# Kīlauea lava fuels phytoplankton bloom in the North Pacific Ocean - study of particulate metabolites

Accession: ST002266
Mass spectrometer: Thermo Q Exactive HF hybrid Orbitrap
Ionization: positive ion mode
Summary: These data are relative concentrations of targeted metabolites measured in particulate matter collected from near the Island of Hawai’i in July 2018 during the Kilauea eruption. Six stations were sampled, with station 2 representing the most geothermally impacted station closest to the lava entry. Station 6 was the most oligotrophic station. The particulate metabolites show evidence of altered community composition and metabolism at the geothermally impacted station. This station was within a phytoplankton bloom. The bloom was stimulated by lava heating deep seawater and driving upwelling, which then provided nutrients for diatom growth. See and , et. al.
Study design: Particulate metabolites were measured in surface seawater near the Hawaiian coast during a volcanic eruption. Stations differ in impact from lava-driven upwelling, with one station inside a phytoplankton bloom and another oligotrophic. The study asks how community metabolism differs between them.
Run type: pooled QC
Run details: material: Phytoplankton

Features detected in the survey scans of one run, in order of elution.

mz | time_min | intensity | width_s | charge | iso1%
197.154 | 5.87 | 3.3e4 | 53 | - | -
123.046 | 5.88 | 9.7e4 | 1 | - | -
196.550 | 5.88 | 7.7e4 | 15 | - | -
190.979 | 5.88 | 4.6e4 | 168 | - | -
214.986 | 5.88 | 4.2e4 | 28 | - | -
207.143 | 5.88 | 3.9e4 | 3 | - | -
292.202 | 5.89 | 5.3e4 | 2 | - | -
222.572 | 5.89 | 5.2e4 | 3 | - | -
213.149 | 5.89 | 3.6e4 | 10 | - | -
185.117 | 5.89 | 3.8e4 | 3 | - | -
99.014 | 5.90 | 4.5e4 | 2 | - | -
197.020 | 5.90 | 3.7e4 | 4 | - | -
222.113 | 5.92 | 1.7e5 | 556 | - | -
102.041 | 5.92 | 6.4e4 | 15 | - | -
228.232 | 5.92 | 3.9e4 | 21 | - | -
123.046 | 5.92 | 1.4e5 | 14 | - | -
144.043 | 5.92 | 1.4e5 | 311 | - | -
185.117 | 5.93 | 3.6e4 | 8 | - | -
297.188 | 5.93 | 4.6e4 | 4 | - | -
99.014 | 5.94 | 3.9e4 | 2 | - | -
171.101 | 5.95 | 4.2e4 | 5 | - | -
111.021 | 5.96 | 7.9e5 | 8 | - | -
442.259 | 5.96 | 2.7e5 | 3 | 1 | 26
119.086 | 5.96 | 3.7e4 | 6 | - | -
188.563 | 5.96 | 2.3e5 | 5 | - | -
273.207 | 5.96 | 1.4e5 | 5 | 2 | 35
99.014 | 5.96 | 5.8e4 | 3 | - | -
295.238 | 5.97 | 6.6e4 | 2 | - | -
112.519 | 5.98 | 3.4e4 | 5 | - | -
117.955 | 5.98 | 3.4e4 | 84 | - | -
453.344 | 5.98 | 3.6e5 | 3 | 1 | 32
156.991 | 5.99 | 3.4e5 | 8 | - | -
475.326 | 5.99 | 5.2e4 | 3 | - | -
222.572 | 5.99 | 3.6e4 | 1 | - | -
111.538 | 5.99 | 5.1e4 | 6 | - | -
94.547 | 6.00 | 5.3e4 | 16 | - | -
210.113 | 6.00 | 3.4e4 | 41 | - | -
99.513 | 6.00 | 3.4e4 | 6 | - | -
197.020 | 6.01 | 4.3e4 | 7 | - | -
172.996 | 6.01 | 3.6e4 | 9 | - | -
216.096 | 6.01 | 8.0e4 | 9 | - | -
99.014 | 6.01 | 3.7e4 | 4 | - | -
184.003 | 6.02 | 1.3e5 | 380 | - | -
188.563 | 6.03 | 2.3e5 | 3 | - | -
111.023 | 6.03 | 3.9e4 | 4 | - | -
141.983 | 6.04 | 7.3e4 | 11 | - | -
171.102 | 6.05 | 4.4e4 | 3 | - | -
264.117 | 6.06 | 1.5e5 | 3 | 1 | 18
304.690 | 6.06 | 3.7e4 | 5 | - | -
207.124 | 6.06 | 1.8e5 | 3 | - | -
111.538 | 6.06 | 4.3e4 | 4 | - | -
218.111 | 6.07 | 4.1e4 | 3 | - | -
119.086 | 6.07 | 3.7e4 | 2 | - | -
171.102 | 6.08 | 4.2e4 | 5 | - | -
222.572 | 6.09 | 5.4e4 | 4 | - | -
103.034 | 6.09 | 3.6e4 | 21 | - | -
156.991 | 6.10 | 3.2e5 | 5 | - | -
188.563 | 6.10 | 1.9e5 | 4 | - | -
170.981 | 6.10 | 3.7e4 | 22 | - | -
355.763 | 6.11 | 5.0e4 | 2 | - | -
112.520 | 6.11 | 3.3e4 | 6 | - | -
111.538 | 6.12 | 5.1e4 | 3 | - | -
99.014 | 6.12 | 5.0e4 | 5 | - | -
111.021 | 6.12 | 7.4e5 | 5 | - | -
102.041 | 6.13 | 6.4e4 | 7 | - | -
102.027 | 6.14 | 6.7e4 | 3 | - | -
185.117 | 6.15 | 3.6e4 | 4 | - | -
141.984 | 6.16 | 8.9e4 | 18 | - | -
156.991 | 6.16 | 3.0e5 | 3 | - | -
157.086 | 6.16 | 4.4e4 | 4 | - | -
111.021 | 6.17 | 7.4e5 | 3 | - | -
123.046 | 6.18 | 1.2e5 | 4 | - | -
171.102 | 6.18 | 4.3e4 | 14 | - | -
144.037 | 6.18 | 3.4e4 | 15 | - | -
349.265 | 6.18 | 4.6e4 | 2 | - | -
99.014 | 6.19 | 4.1e4 | 2 | - | -
197.020 | 6.20 | 4.0e4 | 1 | - | -
123.046 | 6.20 | 1.2e5 | 1 | - | -
111.537 | 6.20 | 3.5e4 | 15 | - | -
112.520 | 6.20 | 3.3e4 | 4 | - | -
272.199 | 6.21 | 8.1e4 | 5 | 2 | 33
102.042 | 6.21 | 5.5e4 | 15 | - | -
111.021 | 6.22 | 7.6e5 | 2 | - | -
188.563 | 6.22 | 1.7e5 | 6 | - | -
236.165 | 6.22 | 1.0e5 | 4 | - | -
149.023 | 6.23 | 3.6e5 | 7 | - | -
202.143 | 6.23 | 7.0e4 | 57 | - | -
90.507 | 6.23 | 4.7e4 | 59 | - | -
111.021 | 6.25 | 7.6e5 | 4 | - | -
197.020 | 6.25 | 4.6e4 | 3 | - | -
185.117 | 6.25 | 3.4e4 | 7 | - | -
112.520 | 6.25 | 4.2e4 | 3 | - | -
222.573 | 6.26 | 5.0e4 | 10 | - | -
99.513 | 6.26 | 3.5e4 | 28 | - | -
99.014 | 6.26 | 4.6e4 | 4 | - | -
123.046 | 6.27 | 1.2e5 | 5 | - | -
349.265 | 6.27 | 3.6e4 | 2 | - | -
157.086 | 6.28 | 4.6e4 | 18 | - | -
172.996 | 6.28 | 3.6e4 | 5 | - | -
566.428 | 6.30 | 6.5e4 | 2 | - | -
